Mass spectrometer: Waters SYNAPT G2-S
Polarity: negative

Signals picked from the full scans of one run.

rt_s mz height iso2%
251 477.230 2.8e3 -
254 217.017 2.2e4 -
254 287.149 7.4e3 -
254 309.131 3.2e3 -
254 397.148 2.9e3 -
259 447.185 2.6e4 -
259 469.167 5.9e3 -
259 343.084 3.6e3 -
263 345.154 1.5e5 3
263 485.164 9.2e4 -
263 507.146 2.0e4 -
263 413.141 9.3e3 -
263 241.107 8.4e3 -
263 375.164 6.9e3 -
263 315.144 5.7e3 -
263 263.089 4.5e3 -
263 539.247 3.9e3 -
263 197.118 2.9e3 -
266 187.097 1.3e5 -
266 209.079 4.9e4 -
266 125.097 2.2e4 -
266 427.195 9.3e3 -
266 433.205 8.9e3 -
266 399.127 7.2e3 -
266 277.066 5.4e3 -
266 431.190 4.6e3 -
266 169.087 3.7e3 -
266 421.110 3.6e3 -
266 411.200 2.9e3 -
271 259.027 1.4e4 -
271 373.149 1.2e4 -
271 183.102 4.4e3 -
274 396.111 2.1e4 -
274 153.092 1.2e4 -
274 481.241 1.2e4 -
274 385.149 9.4e3 -
274 370.132 9.4e3 -
274 389.143 9.2e3 -
274 219.063 7.4e3 -
274 449.200 6.9e3 -
274 445.187 4.6e3 -
274 411.126 4.0e3 -
274 475.217 3.3e3 -
279 345.154 4.2e6 2
279 269.150 1.2e6 1
279 637.292 5.6e4 -
279 251.139 2.5e4 -
279 145.062 2.1e4 -
279 207.150 1.9e4 -
279 361.149 1.4e4 -
279 127.051 1.3e4 -
279 370.076 7.1e3 -
279 285.134 5.8e3 -
279 327.143 5.4e3 -
283 405.175 2.7e5 -
283 485.164 4.8e4 -
283 427.157 2.1e4 -
283 361.185 9.2e3 -
283 445.206 8.0e3 -
283 795.299 5.0e3 -
283 385.185 3.3e3 -
283 269.174 3.0e3 -
288 245.139 6.7e4 -
288 267.121 2.1e4 -
288 425.143 1.3e4 -
288 227.129 9.0e3 -
288 429.211 4.1e3 -
291 385.167 9.3e3 -
291 443.172 8.1e3 -
291 231.123 3.2e3 -
291 347.169 3.1e3 -
291 231.033 2.9e3 -
295 413.141 4.8e4 -
295 383.152 3.3e4 -
295 201.022 1.8e4 -
295 363.164 6.9e3 -
295 444.071 4.5e3 -
295 521.186 4.3e3 -
295 403.113 3.4e3 -
295 270.142 2.9e3 -
299 273.043 2.3e4 -
299 433.206 9.1e3 -
299 217.017 6.9e3 -
299 481.128 5.6e3 -
299 616.276 3.8e3 -
299 549.115 3.1e3 -
299 495.221 3.1e3 -
303 393.237 3.0e3 -
308 389.089 1.7e5 -
308 225.076 3.0e4 -
308 411.071 2.6e4 -
308 429.193 1.8e4 -
308 199.097 9.1e3 -
308 383.169 5.4e3 -
308 477.211 4.7e3 -
308 385.185 4.3e3 -
308 185.118 4.3e3 -
308 283.118 3.2e3 -
311 329.069 1.6e4 -
311 513.232 4.2e3 -
316 345.154 1.7e5 -
316 425.180 3.2e4 -
316 381.136 1.6e4 -
316 338.069 1.3e4 -
316 413.141 1.2e4 -
316 361.149 7.4e3 -
316 567.071 6.0e3 -
316 493.167 4.4e3 -
319 477.102 3.1e5 4
319 243.123 9.6e4 -
319 499.084 7.0e4 4
319 199.134 3.4e4 -
319 265.105 3.2e4 -
319 301.071 9.6e3 -
319 455.153 5.3e3 -
319 479.226 4.1e3 -
319 333.092 3.8e3 -
319 576.019 3.8e3 -
319 399.129 3.3e3 -
323 273.170 9.5e3 -
323 263.128 8.2e3 -
328 229.017 1.7e4 4
328 141.092 6.0e3 -
328 112.986 3.6e3 -
328 149.060 3.2e3 -
331 443.172 4.4e3 -
331 481.242 3.1e3 -
336 405.175 8.8e3 -
336 409.185 8.2e3 -
336 383.169 7.8e3 -
336 219.063 5.0e3 -
336 355.102 3.9e3 -
339 221.079 2.0e4 -
339 342.100 1.3e4 -
339 285.043 8.7e3 18
339 539.247 7.5e3 -
339 541.262 6.6e3 -
339 203.129 4.6e3 -
339 383.133 3.9e3 -
344 439.159 5.1e5 -
344 461.141 1.1e5 -
344 199.097 3.9e4 -
344 543.278 3.8e4 -
344 339.107 6.2e3 -
348 377.180 1.9e4 -
348 449.201 1.3e4 -
348 445.188 9.0e3 -
348 399.162 5.9e3 -
348 471.183 3.3e3 -
351 383.169 2.3e4 16
351 155.108 1.7e4 -
351 385.148 1.7e4 -
351 401.143 8.8e3 -
351 243.123 8.6e3 -
351 265.106 3.9e3 -
351 375.164 3.9e3 -
351 423.126 3.2e3 -
356 243.032 3.4e4 -
356 347.169 2.2e4 -
359 269.149 5.1e4 -
359 387.164 2.9e4 -
359 239.128 2.8e4 -
359 314.141 9.1e3 -
359 443.190 6.6e3 -
359 287.149 5.8e3 -
359 409.146 5.6e3 -
359 391.159 3.6e3 -
359 483.184 2.8e3 -
364 541.262 9.2e5 8
364 609.249 3.1e4 -
364 245.139 2.5e4 -
364 413.216 1.7e4 -
364 345.154 1.6e4 -
364 527.282 1.4e4 -
364 641.184 5.9e3 -
364 185.118 5.8e3 -
364 429.137 3.7e3 -
368 317.123 5.7e4 -
368 445.205 2.8e4 -
368 246.074 2.6e4 -
368 281.102 2.0e4 -
368 439.158 1.4e4 -
368 381.136 1.1e4 -
368 237.112 7.4e3 -
368 141.092 6.3e3 -
368 407.190 5.9e3 -
368 363.201 5.8e3 -
368 271.154 5.5e3 -
368 269.175 5.1e3 -
368 413.142 4.5e3 -
368 475.216 4.2e3 -
368 247.073 3.8e3 -
368 227.128 3.8e3 -
368 285.133 3.0e3 -
368 513.232 2.8e3 -
373 383.152 1.9e5 -
373 201.113 1.2e5 -
373 167.107 6.6e4 -
373 411.201 3.4e4 -
373 223.095 2.2e4 -
